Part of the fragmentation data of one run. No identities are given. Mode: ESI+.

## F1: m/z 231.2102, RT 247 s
231.2096: I = 999
225.2038: I = 106
224.2104: I = 248
223.1894: I = 178
222.2057: I = 264
217.1858: I = 117
216.0962: I = 110
215.0880: I = 107
214.1900: I = 115
210.2010: I = 111
209.2025: I = 203
207.0533: I = 98
205.0137: I = 113
204.1965: I = 145
188.9096: I = 92
166.1538: I = 100
153.0769: I = 111
149.1310: I = 125
145.1310: I = 107
143.9491: I = 121
138.0976: I = 84
128.0709: I = 104
123.1197: I = 90
119.0944: I = 121
105.0729: I = 90
101.9640: I = 106
99.9889: I = 98
97.9891: I = 235

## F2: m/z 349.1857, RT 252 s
349.1868: I = 999
344.1626: I = 86
338.0831: I = 186
336.8364: I = 80
319.8598: I = 144
317.1250: I = 139
301.0526: I = 80
293.9404: I = 178
292.8189: I = 100
291.1292: I = 119
270.0865: I = 164
263.1972: I = 114
263.1165: I = 150
256.1197: I = 94
251.1595: I = 139
251.0712: I = 136
228.9069: I = 122
221.9242: I = 169
221.1806: I = 147
214.9008: I = 128
196.0964: I = 155
191.0736: I = 125
173.9648: I = 183
173.0106: I = 119
151.1106: I = 180
149.0602: I = 172
134.0164: I = 139
92.0608: I = 147

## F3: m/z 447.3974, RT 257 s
447.3932: I = 999
445.3755: I = 65
444.8749: I = 93
433.1660: I = 65
430.3912: I = 91
429.3824: I = 151
402.0711: I = 98
391.1247: I = 75
381.1603: I = 83
359.9390: I = 75
358.3587: I = 70
352.9691: I = 83
348.8347: I = 98
332.9657: I = 114
331.1307: I = 76
306.0010: I = 73
292.8740: I = 73
274.8470: I = 96
261.1129: I = 111
238.2107: I = 138
226.2174: I = 86
224.2010: I = 90
223.1894: I = 85
222.1865: I = 83
212.2097: I = 63
210.1856: I = 91
179.9133: I = 86
135.0072: I = 93

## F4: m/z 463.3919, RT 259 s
463.3895: I = 999
461.2553: I = 71
461.2254: I = 70
446.3848: I = 60
445.3780: I = 528
427.3621: I = 92
398.1422: I = 60
383.9163: I = 66
371.1866: I = 62
342.1027: I = 112
334.9734: I = 66
329.9223: I = 103
309.9336: I = 106
303.0456: I = 93
296.9582: I = 77
273.0486: I = 121
268.9665: I = 114
263.1365: I = 88
259.8635: I = 105
238.2078: I = 95
229.9384: I = 95
222.1857: I = 82
220.0668: I = 70
207.0907: I = 97
194.1232: I = 82
158.9658: I = 79
157.0071: I = 110
142.0500: I = 101

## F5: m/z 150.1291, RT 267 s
150.1296: I = 475
137.0591: I = 85
136.9610: I = 50
136.8190: I = 53
136.1075: I = 144
135.1042: I = 982
134.0955: I = 999
121.0907: I = 86
120.0799: I = 188
117.0638: I = 56
108.0808: I = 81
107.0731: I = 106
106.0636: I = 83
105.0689: I = 66
94.0905: I = 121
93.0778: I = 75

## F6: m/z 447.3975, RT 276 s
447.3926: I = 999
433.8243: I = 73
429.3838: I = 71
357.2627: I = 108
357.1724: I = 76
337.1143: I = 82
313.1331: I = 85
309.1873: I = 75
290.9049: I = 75
287.1123: I = 87
286.9471: I = 103
277.1147: I = 90
266.0235: I = 80
251.0934: I = 66
239.2164: I = 71
236.2089: I = 75
229.0847: I = 114
224.2041: I = 112
222.1821: I = 76
212.1992: I = 75
207.1877: I = 71
188.9203: I = 66
187.0893: I = 66
180.0546: I = 92
173.1128: I = 96
143.0858: I = 75
141.0482: I = 131
140.9843: I = 96

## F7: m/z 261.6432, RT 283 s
256.9233: I = 412
242.1275: I = 487
227.0322: I = 624
226.9302: I = 400
221.1129: I = 437
220.9295: I = 550
219.1317: I = 687
219.0433: I = 550
216.9746: I = 550
216.9336: I = 799
212.9596: I = 649
208.0969: I = 786
203.0861: I = 649
202.0664: I = 599
191.0518: I = 674
191.0271: I = 475
190.0738: I = 537
189.1257: I = 649
189.0819: I = 525
174.9323: I = 437
155.0505: I = 449
136.8492: I = 400
130.0423: I = 799
127.9943: I = 999
125.0372: I = 475

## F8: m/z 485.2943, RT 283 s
477.1528: I = 175
470.3175: I = 175
464.1273: I = 139
451.9842: I = 157
448.3207: I = 157
448.3141: I = 211
446.7235: I = 187
431.2958: I = 269
430.2948: I = 582
423.1878: I = 172
413.2884: I = 465
412.2877: I = 999
412.0122: I = 163
411.7416: I = 148
351.2212: I = 154
351.0385: I = 145
350.9602: I = 184
338.2524: I = 320
337.2515: I = 299
319.2413: I = 220
296.2108: I = 214
227.1384: I = 172
216.9893: I = 142
211.1772: I = 166
209.1317: I = 148
203.1429: I = 151
198.9805: I = 151
169.0574: I = 178

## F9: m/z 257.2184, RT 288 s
255.1906: I = 44
237.0445: I = 67
235.0845: I = 102
225.1108: I = 107
225.0392: I = 104
215.0264: I = 111
191.1809: I = 86
176.9807: I = 95
153.1234: I = 109
153.0889: I = 86
151.1572: I = 107
149.0384: I = 139
146.1130: I = 116
141.0410: I = 155
137.0959: I = 86
135.1164: I = 42
133.1263: I = 109
133.1036: I = 223
132.1007: I = 999
128.0392: I = 144
126.0986: I = 132
124.1241: I = 141
122.1058: I = 100
109.0988: I = 118
107.0835: I = 148
97.1004: I = 109
96.0931: I = 160
95.0849: I = 97

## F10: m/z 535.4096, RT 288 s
535.4026: I = 489
513.9659: I = 204
491.1339: I = 259
473.1482: I = 242
417.1783: I = 259
407.7489: I = 302
405.9706: I = 204
405.3052: I = 446
404.3125: I = 213
392.9168: I = 238
326.8777: I = 187
325.8854: I = 298
309.9575: I = 293
307.1782: I = 179
292.2097: I = 225
291.2307: I = 179
261.0931: I = 221
245.9762: I = 200
223.0968: I = 221
220.9351: I = 196
202.0633: I = 208
174.0830: I = 208
154.0833: I = 999
153.1628: I = 200
135.0023: I = 217
128.0414: I = 242
123.0754: I = 208
97.1004: I = 230

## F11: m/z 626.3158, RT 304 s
551.2752: I = 176
481.2667: I = 179
480.2598: I = 245
479.2556: I = 999
459.2825: I = 171
395.2444: I = 182
394.2282: I = 159
375.2387: I = 182
359.2030: I = 299
358.2155: I = 174
333.2234: I = 148
325.0601: I = 196
319.2320: I = 159
313.1542: I = 154
312.1486: I = 410
301.2096: I = 253
288.9263: I = 199
286.0345: I = 185
256.1393: I = 168
251.1408: I = 162
233.0601: I = 182
198.1225: I = 145
163.0667: I = 199
161.0955: I = 288
146.9830: I = 148
145.0601: I = 185
137.1305: I = 168
107.9732: I = 171

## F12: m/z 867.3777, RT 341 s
848.3449: I = 50
737.7736: I = 54
691.8447: I = 44
664.8973: I = 42
619.9054: I = 39
606.7607: I = 55
457.2076: I = 39
457.1650: I = 39
456.1743: I = 54
455.1639: I = 105
454.4160: I = 39
454.1689: I = 282
454.1191: I = 67
453.5552: I = 42
453.1667: I = 999
453.1018: I = 46
453.0468: I = 65
451.2778: I = 60
447.8978: I = 44
446.9759: I = 59
441.3096: I = 50
437.1887: I = 52
435.8705: I = 61
410.9827: I = 60
356.0678: I = 37
305.9102: I = 47
294.9516: I = 49
135.0022: I = 50

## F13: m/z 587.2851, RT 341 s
584.1603: I = 152
572.1875: I = 175
567.2330: I = 96
453.2247: I = 127
450.8256: I = 146
441.5061: I = 96
440.9501: I = 132
439.2217: I = 144
439.1925: I = 217
439.0257: I = 121
438.1989: I = 659
437.1944: I = 999
428.2302: I = 115
390.8922: I = 113
387.4021: I = 163
370.2130: I = 104
342.9163: I = 115
336.1615: I = 104
312.9044: I = 158
305.1728: I = 160
301.9619: I = 129
285.0356: I = 118
268.0498: I = 121
265.1772: I = 118
194.9363: I = 124
174.0884: I = 172
173.0804: I = 355
110.0719: I = 177

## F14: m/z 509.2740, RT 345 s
509.2743: I = 999
507.2748: I = 140
506.3295: I = 150
470.7232: I = 118
470.1534: I = 172
465.9727: I = 126
442.0373: I = 110
382.9143: I = 131
371.1747: I = 129
366.9119: I = 110
353.1895: I = 123
352.1729: I = 131
349.1802: I = 167
342.2532: I = 101
340.8923: I = 178
312.9075: I = 110
295.2559: I = 134
281.1380: I = 140
267.9618: I = 118
252.1353: I = 104
221.1365: I = 120
184.0719: I = 120
172.9559: I = 203
162.9167: I = 115
132.9887: I = 145
131.0861: I = 170
125.1285: I = 164
84.9623: I = 126

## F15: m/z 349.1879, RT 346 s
334.2447: I = 799
331.8513: I = 766
329.0042: I = 716
310.8271: I = 649
291.1629: I = 699
283.1268: I = 799
273.1435: I = 832
270.2077: I = 533
263.1586: I = 516
247.8960: I = 599
234.9290: I = 599
234.1427: I = 583
218.9223: I = 599
206.9299: I = 999
205.1189: I = 816
192.9545: I = 599
173.0055: I = 683
155.0008: I = 649
139.0392: I = 949
121.0963: I = 899
96.9299: I = 982

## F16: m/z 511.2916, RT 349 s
511.2888: I = 999
480.2137: I = 97
422.8398: I = 122
406.1795: I = 119
405.8988: I = 102
374.1367: I = 75
350.1254: I = 117
342.1428: I = 106
313.0347: I = 75
310.2977: I = 110
295.1191: I = 133
293.1778: I = 104
277.1479: I = 110
265.1285: I = 130
259.0746: I = 119
239.1667: I = 75
239.0560: I = 97
220.9353: I = 141
217.1094: I = 93
203.0520: I = 97
200.9504: I = 99
185.0441: I = 195
157.0468: I = 91
151.0815: I = 102
140.9608: I = 115
107.9690: I = 99
105.1157: I = 119
104.1020: I = 84

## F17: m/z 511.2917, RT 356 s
511.2869: I = 999
463.1987: I = 191
443.1607: I = 125
439.1562: I = 147
425.1852: I = 119
397.1746: I = 138
389.1169: I = 150
362.2087: I = 147
353.2017: I = 113
336.2428: I = 128
323.1012: I = 128
307.0190: I = 153
291.9048: I = 160
280.9253: I = 106
268.8919: I = 122
236.9324: I = 116
220.9360: I = 160
218.9408: I = 100
217.0837: I = 166
192.9358: I = 147
192.1791: I = 147
184.0708: I = 188
172.0964: I = 188
158.9635: I = 125
132.9823: I = 97
124.9975: I = 125
121.0990: I = 147
104.1062: I = 204

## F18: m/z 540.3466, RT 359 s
522.3067: I = 125
521.3066: I = 107
477.4618: I = 72
475.3420: I = 101
451.4853: I = 153
447.1319: I = 180
442.8791: I = 104
424.4664: I = 127
396.8168: I = 107
395.4819: I = 145
386.9089: I = 162
351.0834: I = 75
317.8384: I = 217
293.1840: I = 122
283.8878: I = 127
238.9823: I = 87
223.1686: I = 168
221.9068: I = 151
220.9355: I = 75
201.0437: I = 93
200.9472: I = 136
184.0737: I = 999
173.0790: I = 165
158.9607: I = 104
155.0134: I = 139
105.1076: I = 217
104.1094: I = 153
95.0853: I = 174

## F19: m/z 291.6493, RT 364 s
272.1815: I = 172
258.0896: I = 181
258.0576: I = 223
254.9922: I = 185
241.1010: I = 235
240.0973: I = 325
226.0143: I = 191
216.9780: I = 181
213.1663: I = 204
193.0509: I = 191
192.9567: I = 302
190.0578: I = 178
184.0748: I = 999
180.9576: I = 321
169.0448: I = 200
165.8233: I = 169
162.9464: I = 375
148.0420: I = 194
136.9356: I = 191
131.0014: I = 204
125.0023: I = 395
123.0802: I = 175
116.0562: I = 185
115.9619: I = 169
112.9919: I = 309
104.1064: I = 573
97.0969: I = 226
86.0954: I = 194

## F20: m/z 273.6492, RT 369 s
247.1674: I = 172
237.1155: I = 169
231.7769: I = 178
226.0255: I = 233
219.9428: I = 180
211.1543: I = 178
209.9674: I = 169
203.1062: I = 216
193.1385: I = 164
185.1023: I = 161
185.0809: I = 189
184.1251: I = 258
184.0732: I = 999
180.9604: I = 405
167.0457: I = 178
164.0162: I = 216
162.9504: I = 413
157.0146: I = 158
156.9622: I = 158
152.9551: I = 191
136.9324: I = 411
134.0997: I = 164
133.0348: I = 180
129.9290: I = 175
125.0018: I = 452
112.9904: I = 921
109.0991: I = 194
104.1073: I = 302

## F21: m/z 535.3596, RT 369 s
506.2988: I = 53
495.2187: I = 75
480.2187: I = 55
476.2834: I = 266
475.2773: I = 999
473.3138: I = 68
473.2578: I = 99
471.2618: I = 53
471.2370: I = 89
453.7762: I = 68
431.2523: I = 86
431.1917: I = 75
403.8370: I = 59
364.9555: I = 65
363.1253: I = 59
291.9621: I = 65
290.3626: I = 53
267.1884: I = 67
262.9235: I = 59
240.0882: I = 54
237.1002: I = 53
227.0234: I = 53
194.9321: I = 62
184.0721: I = 60
146.9874: I = 62
105.1036: I = 60
104.1257: I = 71
104.1073: I = 500

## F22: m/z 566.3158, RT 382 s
523.2355: I = 128
522.2481: I = 113
520.7983: I = 135
507.2317: I = 122
479.2469: I = 163
471.2596: I = 113
468.7547: I = 154
467.2632: I = 128
462.2349: I = 291
461.2433: I = 319
454.2429: I = 126
423.2430: I = 115
371.1639: I = 111
367.1451: I = 141
364.2983: I = 128
350.8936: I = 111
296.0537: I = 126
289.0586: I = 117
286.9140: I = 126
268.0189: I = 130
258.0443: I = 117
231.1260: I = 174
222.0197: I = 113
192.9549: I = 132
185.0780: I = 115
162.9427: I = 298
158.9671: I = 191
104.1057: I = 999

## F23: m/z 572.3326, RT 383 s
570.7996: I = 125
568.3608: I = 109
550.3412: I = 107
538.3248: I = 130
533.2069: I = 114
511.2638: I = 120
511.2012: I = 140
509.2816: I = 182
509.2502: I = 117
504.3446: I = 302
469.2229: I = 107
447.2672: I = 117
446.2734: I = 156
446.2156: I = 112
445.3380: I = 148
445.2684: I = 999
371.1718: I = 138
328.6840: I = 172
306.2138: I = 120
304.8745: I = 122
300.0532: I = 159
261.1519: I = 140
222.9995: I = 133
216.9223: I = 133
198.0864: I = 164
146.9808: I = 159
107.9671: I = 125
104.1089: I = 216

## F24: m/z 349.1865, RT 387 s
349.1869: I = 999
327.1556: I = 46
319.1847: I = 109
293.1807: I = 139
281.0883: I = 142
270.0119: I = 112
244.9322: I = 180
243.2966: I = 98
225.0725: I = 101
188.9371: I = 147
176.9414: I = 158
175.0273: I = 166
158.1038: I = 145
129.0187: I = 139

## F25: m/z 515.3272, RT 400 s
515.3199: I = 338
485.2953: I = 74
460.2786: I = 126
459.2838: I = 999
457.2687: I = 168
455.3078: I = 92
441.2766: I = 85
428.2718: I = 85
427.2592: I = 66
419.1774: I = 64
415.2587: I = 144
393.2254: I = 128
387.2027: I = 92
365.1456: I = 85
363.2201: I = 64
303.1218: I = 90
299.2673: I = 85
265.0965: I = 92
263.1881: I = 67
258.9116: I = 132
231.1077: I = 67
226.9574: I = 163
193.0875: I = 87
175.0273: I = 90
165.0321: I = 104
165.0014: I = 116
152.9957: I = 80
104.1062: I = 284

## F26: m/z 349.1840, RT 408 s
349.1859: I = 999
305.9286: I = 163
281.1423: I = 163
266.9375: I = 127
229.0374: I = 101
218.9114: I = 146
199.1103: I = 182
191.0910: I = 114
161.0834: I = 150
147.1185: I = 189
135.0743: I = 81
133.1223: I = 250
128.9511: I = 215
107.0850: I = 153
107.0490: I = 124

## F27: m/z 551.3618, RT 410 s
551.3569: I = 816
548.3587: I = 125
504.3443: I = 100
504.2549: I = 100
494.2896: I = 108
482.1706: I = 113
477.3147: I = 118
420.9033: I = 140
377.2158: I = 120
347.1387: I = 98
319.2419: I = 93
302.0801: I = 137
301.0986: I = 105
293.2321: I = 135
269.1659: I = 149
258.0991: I = 110
254.9308: I = 125
250.1836: I = 149
242.9959: I = 132
241.0114: I = 164
220.9418: I = 137
201.2106: I = 93
185.0791: I = 252
184.9049: I = 120
184.0737: I = 999
163.0188: I = 115
158.9609: I = 140
141.1597: I = 122

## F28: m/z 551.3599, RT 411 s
551.3557: I = 408
549.3677: I = 54
505.3454: I = 71
490.3546: I = 50
488.4219: I = 48
481.2484: I = 55
467.2156: I = 52
464.3636: I = 52
461.3366: I = 47
369.3332: I = 51
363.2581: I = 59
342.9167: I = 51
334.2126: I = 52
320.0813: I = 52
287.1465: I = 57
273.0980: I = 54
262.9332: I = 50
258.1068: I = 64
243.0049: I = 53
237.1523: I = 50
199.0959: I = 61
194.9365: I = 53
186.0784: I = 50
185.0719: I = 204
184.0740: I = 999
183.9345: I = 48
146.9710: I = 53
104.1036: I = 116

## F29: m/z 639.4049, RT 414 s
639.4034: I = 999
621.3953: I = 112
572.3491: I = 68
555.3422: I = 79
548.3157: I = 71
547.3497: I = 85
519.2545: I = 59
513.3292: I = 64
494.3373: I = 59
485.3077: I = 112
469.3470: I = 68
467.2797: I = 85
466.2693: I = 64
409.8136: I = 85
396.9832: I = 80
374.2485: I = 71
355.9852: I = 76
350.8931: I = 82
315.7095: I = 70
312.1762: I = 64
304.9608: I = 61
273.1372: I = 82
255.0765: I = 66
238.1431: I = 63
225.0872: I = 91
215.1492: I = 58
119.9995: I = 63
104.1058: I = 68

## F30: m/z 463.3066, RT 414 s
463.3022: I = 999
437.1346: I = 61
435.2227: I = 78
420.1719: I = 154
418.2934: I = 43
409.2498: I = 58
406.3080: I = 108
401.2692: I = 96
377.2034: I = 134
363.2463: I = 116
361.1934: I = 101
360.1503: I = 86
343.2150: I = 119
340.0589: I = 88
339.0320: I = 81
337.1661: I = 161
333.2016: I = 88
325.1713: I = 116
292.0978: I = 68
243.0947: I = 141
232.0979: I = 151
199.0901: I = 134
198.9609: I = 114
186.0918: I = 108
136.1168: I = 141
123.0446: I = 129
107.0837: I = 126
104.1061: I = 149

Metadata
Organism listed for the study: Scleractinia
Acquired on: maXis
Preparation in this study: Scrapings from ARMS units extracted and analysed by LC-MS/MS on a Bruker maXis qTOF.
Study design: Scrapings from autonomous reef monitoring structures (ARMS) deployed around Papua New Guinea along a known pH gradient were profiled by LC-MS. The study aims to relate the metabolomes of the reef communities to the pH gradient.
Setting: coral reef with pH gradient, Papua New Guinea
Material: ARMS unit scrapings
Method: maXis qTOF LC-MS
Project: Papua New Guinea pH gradient ARMS
